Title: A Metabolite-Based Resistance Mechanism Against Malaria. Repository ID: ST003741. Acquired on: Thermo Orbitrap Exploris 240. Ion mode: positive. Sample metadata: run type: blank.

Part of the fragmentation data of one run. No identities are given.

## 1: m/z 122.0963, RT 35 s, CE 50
98.510 ... 6, 122.096 ... 100

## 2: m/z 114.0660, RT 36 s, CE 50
44.050 ... 100, 86.071 ... 18, 90.894 ... 16, 114.066 ... 94

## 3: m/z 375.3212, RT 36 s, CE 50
54.430 ... 97, 76.254 ... 89, 106.815 ... 100, 201.530 ... 90

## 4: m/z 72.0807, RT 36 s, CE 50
72.081 ... 100

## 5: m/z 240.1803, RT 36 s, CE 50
66.940 ... 100, 71.314 ... 80

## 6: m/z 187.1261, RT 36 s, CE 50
60.938 ... 37, 118.968 ... 57, 119.975 ... 100, 137.852 ... 34

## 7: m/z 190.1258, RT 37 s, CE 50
45.434 ... 93, 55.594 ... 84, 57.164 ... 88, 65.121 ... 88, 111.895 ... 100, 162.025 ... 79

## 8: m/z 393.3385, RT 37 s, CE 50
125.030 ... 10, 153.014 ... 11, 236.145 ... 12, 250.159 ... 23, 251.167 ... 27, 322.252 ... 100

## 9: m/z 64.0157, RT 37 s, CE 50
43.678 ... 91, 60.379 ... 100

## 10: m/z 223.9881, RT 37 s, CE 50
51.400 ... 82, 126.602 ... 84, 133.279 ... 100, 141.926 ... 89, 204.165 ... 92

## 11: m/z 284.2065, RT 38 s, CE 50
156.124 ... 90, 166.092 ... 97, 234.093 ... 87, 269.266 ... 100

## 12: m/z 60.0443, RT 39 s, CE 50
42.034 ... 1, 43.018 ... 33, 60.044 ... 100

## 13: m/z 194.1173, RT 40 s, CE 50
58.065 ... 33, 90.005 ... 19, 107.049 ... 27, 135.044 ... 100, 194.118 ... 61

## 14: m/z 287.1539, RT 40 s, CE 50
79.055 ... 13, 81.070 ... 17, 97.005 ... 26, 111.020 ... 26, 177.067 ... 78, 180.081 ... 100, 181.088 ... 22

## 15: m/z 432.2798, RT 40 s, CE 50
60.246 ... 66, 61.605 ... 65, 65.657 ... 63, 89.060 ... 100, 118.710 ... 82, 158.761 ... 74, 246.786 ... 75, 257.025 ... 65

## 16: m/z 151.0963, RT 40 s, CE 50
45.034 ... 100, 94.311 ... 68, 124.198 ... 75

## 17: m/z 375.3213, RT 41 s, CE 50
61.771 ... 84, 86.162 ... 79, 106.243 ... 73, 121.948 ... 76, 127.132 ... 99, 182.609 ... 84, 228.434 ... 100, 366.744 ... 98

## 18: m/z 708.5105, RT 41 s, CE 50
91.054 ... 8, 251.048 ... 19, 283.758 ... 5, 327.078 ... 87, 383.140 ... 65, 439.204 ... 60, 495.266 ... 100, 551.328 ... 88, 607.393 ... 36

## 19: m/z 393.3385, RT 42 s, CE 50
93.896 ... 18, 251.166 ... 19, 322.254 ... 100, 359.816 ... 14

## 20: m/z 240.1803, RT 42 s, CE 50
58.984 ... 97, 59.797 ... 99, 83.220 ... 94, 143.995 ... 100, 227.183 ... 99

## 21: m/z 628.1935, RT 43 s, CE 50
73.047 ... 100, 91.057 ... 25, 114.073 ... 20, 223.064 ... 20, 225.043 ... 78, 267.001 ... 15, 268.978 ... 23, 281.051 ... 16, 285.011 ... 40, 299.061 ... 27, 345.004 ... 13, 355.071 ... 50, 359.025 ... 17, 523.898 ... 13

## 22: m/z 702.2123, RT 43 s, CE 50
91.057 ... 28, 114.074 ... 54, 209.010 ... 33, 223.063 ... 44, 225.043 ... 100, 267.000 ... 42, 268.979 ... 49, 281.048 ... 45, 285.010 ... 70, 299.061 ... 83, 308.025 ... 33, 355.071 ... 95, 359.028 ... 65, 446.209 ... 27

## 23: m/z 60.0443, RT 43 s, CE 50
42.034 ... 1, 43.018 ... 35, 60.044 ... 100

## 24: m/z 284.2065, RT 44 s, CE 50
81.108 ... 100, 84.525 ... 95, 162.117 ... 100, 190.513 ... 94

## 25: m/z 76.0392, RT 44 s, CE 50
53.403 ... 32, 76.039 ... 100

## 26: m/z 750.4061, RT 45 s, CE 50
135.850 ... 8, 358.088 ... 8, 471.147 ... 11, 519.220 ... 8, 693.349 ... 35, 709.378 ... 100, 750.408 ... 24

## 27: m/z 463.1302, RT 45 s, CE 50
108.305 ... 77, 209.179 ... 85, 225.046 ... 96, 228.435 ... 100, 262.568 ... 79

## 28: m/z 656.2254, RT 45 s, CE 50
133.019 ... 100, 141.955 ... 98, 143.930 ... 98, 337.939 ... 92

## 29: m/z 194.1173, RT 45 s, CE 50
58.065 ... 18, 107.049 ... 27, 135.044 ... 100, 182.136 ... 18, 194.117 ... 73

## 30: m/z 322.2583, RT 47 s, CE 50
57.070 ... 84, 63.940 ... 87, 151.848 ... 100, 184.024 ... 74, 207.845 ... 71, 235.237 ... 85

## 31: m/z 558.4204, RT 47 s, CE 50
59.049 ... 100, 81.109 ... 31, 93.895 ... 26, 117.091 ... 27, 403.040 ... 30

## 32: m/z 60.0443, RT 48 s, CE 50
42.034 ... 1, 43.018 ... 33, 60.044 ... 100

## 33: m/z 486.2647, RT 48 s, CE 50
95.497 ... 16, 99.492 ... 17, 119.085 ... 100, 135.155 ... 16, 200.644 ... 18, 205.638 ... 18, 274.983 ... 19

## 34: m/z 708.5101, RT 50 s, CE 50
207.210 ... 4, 244.968 ... 5, 251.048 ... 12, 286.730 ... 5, 287.808 ... 5, 327.078 ... 89, 383.142 ... 65, 439.204 ... 55, 495.265 ... 100, 551.329 ... 82, 607.388 ... 29, 693.568 ... 5

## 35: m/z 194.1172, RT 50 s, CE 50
58.065 ... 27, 72.058 ... 18, 135.044 ... 100, 194.118 ... 79

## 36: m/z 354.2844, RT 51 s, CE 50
55.268 ... 27, 59.049 ... 100, 160.361 ... 26, 200.065 ... 25, 298.992 ... 31

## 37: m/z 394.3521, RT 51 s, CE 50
89.060 ... 84, 134.097 ... 51, 323.255 ... 94, 394.347 ... 100

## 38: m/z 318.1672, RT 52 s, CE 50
63.000 ... 100, 89.060 ... 46, 93.884 ... 34, 107.026 ... 30, 194.006 ... 25, 221.847 ... 22, 298.256 ... 25

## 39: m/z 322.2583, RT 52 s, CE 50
50.840 ... 87, 61.870 ... 100, 68.399 ... 88, 96.305 ... 90, 137.689 ... 82, 181.151 ... 85, 199.258 ... 89, 220.596 ... 81

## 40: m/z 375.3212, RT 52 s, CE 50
72.498 ... 96, 108.159 ... 88, 119.562 ... 93, 125.456 ... 79, 128.220 ... 94, 175.819 ... 98, 196.630 ... 100

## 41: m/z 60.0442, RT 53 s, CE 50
42.034 ... 1, 43.018 ... 31, 60.044 ... 100

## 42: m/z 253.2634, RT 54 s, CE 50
59.049 ... 100, 89.060 ... 38, 103.075 ... 31, 131.855 ... 7, 253.264 ... 74

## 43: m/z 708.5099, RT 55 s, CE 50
99.869 ... 28, 327.079 ... 95, 376.042 ... 27, 383.142 ... 84, 439.200 ... 72, 495.266 ... 100, 551.329 ... 100, 607.394 ... 57

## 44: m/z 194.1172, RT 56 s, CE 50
45.033 ... 5, 58.065 ... 26, 93.926 ... 4, 107.049 ... 26, 121.089 ... 6, 135.044 ... 100, 148.112 ... 9, 176.070 ... 5, 176.107 ... 5, 194.117 ... 68

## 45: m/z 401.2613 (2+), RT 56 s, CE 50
89.549 ... 81, 95.528 ... 100, 136.136 ... 84, 263.887 ... 75, 271.015 ... 81, 304.287 ... 91, 564.390 ... 79, 608.240 ... 93

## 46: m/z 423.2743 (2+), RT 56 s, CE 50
95.122 ... 78, 95.951 ... 81, 154.606 ... 82, 213.446 ... 98, 733.609 ... 100

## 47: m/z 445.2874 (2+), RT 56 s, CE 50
107.943 ... 75, 129.454 ... 75, 138.283 ... 83, 353.982 ... 87, 399.211 ... 100, 433.459 ... 83

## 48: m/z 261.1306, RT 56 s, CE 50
51.306 ... 7, 51.841 ... 8, 67.824 ... 7, 83.001 ... 6, 261.134 ... 100

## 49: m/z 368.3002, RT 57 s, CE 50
67.015 ... 98, 130.043 ... 100, 207.882 ... 88, 275.796 ... 92

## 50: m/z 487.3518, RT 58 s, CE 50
75.836 ... 76, 78.294 ... 72, 94.614 ... 68, 94.622 ... 93, 121.507 ... 72, 209.610 ... 100

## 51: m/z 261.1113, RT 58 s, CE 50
50.275 ... 69, 59.930 ... 79, 68.860 ... 100, 215.203 ... 65, 238.344 ... 91

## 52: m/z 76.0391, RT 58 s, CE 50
61.797 ... 17, 76.039 ... 100

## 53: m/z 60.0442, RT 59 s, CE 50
42.034 ... 2, 43.018 ... 35, 60.044 ... 100

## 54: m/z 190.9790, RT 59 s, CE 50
58.757 ... 75, 78.104 ... 85, 82.467 ... 84, 105.963 ... 85, 120.284 ... 100, 122.416 ... 75, 151.122 ... 85

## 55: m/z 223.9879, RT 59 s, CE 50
52.223 ... 100, 58.001 ... 96, 101.802 ... 97, 104.511 ... 95, 104.780 ... 94, 111.254 ... 94

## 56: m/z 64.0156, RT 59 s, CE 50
61.585 ... 100

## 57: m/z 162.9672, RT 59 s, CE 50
46.429 ... 55, 67.308 ... 58, 85.173 ... 58, 89.240 ... 64, 132.081 ... 100

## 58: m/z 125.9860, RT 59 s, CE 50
49.442 ... 97, 50.098 ... 76, 53.391 ... 95, 60.425 ... 87, 71.458 ... 81, 82.556 ... 92, 92.821 ... 100

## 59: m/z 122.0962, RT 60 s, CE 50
47.507 ... 13, 53.215 ... 15, 83.791 ... 14, 122.096 ... 100

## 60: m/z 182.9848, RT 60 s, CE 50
43.759 ... 87, 45.067 ... 76, 47.142 ... 80, 52.657 ... 80, 58.634 ... 77, 95.170 ... 93, 97.969 ... 100, 102.529 ... 81, 104.806 ... 94

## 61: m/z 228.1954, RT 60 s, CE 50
142.957 ... 100

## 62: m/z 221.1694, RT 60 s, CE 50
58.065 ... 73, 102.091 ... 100, 102.678 ... 86, 132.307 ... 86, 159.581 ... 74

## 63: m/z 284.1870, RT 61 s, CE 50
50.249 ... 100, 51.820 ... 86, 55.848 ... 86

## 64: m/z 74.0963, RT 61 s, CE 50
53.694 ... 100

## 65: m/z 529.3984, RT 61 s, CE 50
89.975 ... 59, 104.107 ... 100, 115.142 ... 73, 184.073 ... 88, 361.797 ... 66

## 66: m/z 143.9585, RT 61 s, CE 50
42.101 ... 91, 48.531 ... 90, 115.093 ... 92, 137.562 ... 100

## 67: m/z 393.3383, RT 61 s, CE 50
91.088 ... 21, 149.067 ... 21, 236.144 ... 25, 249.056 ... 20, 255.014 ... 24, 322.252 ... 100

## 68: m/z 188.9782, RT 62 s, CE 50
46.222 ... 100, 48.779 ... 82, 64.508 ... 83, 117.423 ... 82

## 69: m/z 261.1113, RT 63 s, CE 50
67.672 ... 86, 73.777 ... 90, 89.025 ... 94, 169.077 ... 100, 198.138 ... 90

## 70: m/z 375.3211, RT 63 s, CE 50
113.840 ... 100, 113.861 ... 88, 172.864 ... 85, 189.845 ... 98, 278.979 ... 81, 328.824 ... 97

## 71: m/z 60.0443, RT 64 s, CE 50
42.034 ... 2, 43.018 ... 36, 60.044 ... 100

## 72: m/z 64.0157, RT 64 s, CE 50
41.912 ... 98, 43.809 ... 96, 49.234 ... 100, 57.509 ... 97, 58.062 ... 91

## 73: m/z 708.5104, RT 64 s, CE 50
327.078 ... 88, 383.140 ... 47, 439.204 ... 66, 495.265 ... 100, 551.326 ... 88, 607.387 ... 55, 622.037 ... 15

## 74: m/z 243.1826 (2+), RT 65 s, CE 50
53.435 ... 40, 79.267 ... 34, 96.087 ... 40, 99.455 ... 38, 102.092 ... 100, 116.483 ... 40, 137.914 ... 45, 158.095 ... 37, 302.195 ... 41

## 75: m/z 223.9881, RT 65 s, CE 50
58.317 ... 96, 68.479 ... 88, 70.248 ... 95, 94.047 ... 97, 134.533 ... 100

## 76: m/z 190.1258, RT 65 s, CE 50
91.303 ... 53, 156.323 ... 52, 180.576 ... 53, 185.065 ... 55, 190.127 ... 100

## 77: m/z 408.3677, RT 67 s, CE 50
59.597 ... 78, 90.448 ... 88, 149.115 ... 87, 163.180 ... 85, 305.615 ... 100

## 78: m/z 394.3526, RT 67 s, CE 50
217.708 ... 47, 321.573 ... 59, 323.254 ... 63, 394.347 ... 100

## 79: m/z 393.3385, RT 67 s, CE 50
95.058 ... 17, 120.931 ... 13, 251.167 ... 23, 271.256 ... 14, 302.021 ... 14, 311.197 ... 15, 322.253 ... 100, 325.652 ... 15

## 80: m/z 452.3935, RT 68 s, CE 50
99.093 ... 86, 175.176 ... 90, 196.985 ... 100, 268.902 ... 87, 336.866 ... 83

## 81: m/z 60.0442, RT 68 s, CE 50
42.034 ... 1, 43.018 ... 37, 60.044 ... 100

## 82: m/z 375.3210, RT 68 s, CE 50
69.019 ... 86, 76.990 ... 83, 81.978 ... 100, 93.883 ... 99, 184.167 ... 99, 256.299 ... 99

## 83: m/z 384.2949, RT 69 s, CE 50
62.445 ... 78, 72.126 ... 92, 79.844 ... 79, 107.769 ... 84, 228.427 ... 93, 237.852 ... 91, 257.438 ... 99, 336.249 ... 100

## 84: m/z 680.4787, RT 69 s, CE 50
92.218 ... 95, 369.194 ... 100

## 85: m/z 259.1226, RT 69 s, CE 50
68.310 ... 47, 87.036 ... 54, 92.331 ... 47, 103.825 ... 62, 167.073 ... 100, 189.479 ... 50, 259.123 ... 63

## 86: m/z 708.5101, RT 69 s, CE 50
82.977 ... 8, 219.928 ... 11, 251.046 ... 12, 327.078 ... 89, 383.140 ... 69, 439.203 ... 60, 451.322 ... 10, 495.267 ... 100, 548.424 ... 11, 551.331 ... 99, 607.392 ... 41

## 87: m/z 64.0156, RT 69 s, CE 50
40.530 ... 97, 49.847 ... 90, 52.003 ... 100

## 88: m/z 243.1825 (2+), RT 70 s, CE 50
54.043 ... 72, 54.126 ... 87, 62.559 ... 81, 91.670 ... 73, 100.948 ... 93, 102.262 ... 81, 120.891 ... 85, 169.184 ... 90, 178.119 ... 100, 225.351 ... 91, 299.175 ... 84

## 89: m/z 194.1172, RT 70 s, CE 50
50.995 ... 32, 58.065 ... 55, 135.044 ... 100, 139.022 ... 28, 194.118 ... 79

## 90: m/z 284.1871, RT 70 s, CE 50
61.816 ... 100, 100.110 ... 93, 102.966 ... 79, 107.211 ... 88, 130.501 ... 91

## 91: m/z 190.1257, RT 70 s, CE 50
69.889 ... 100
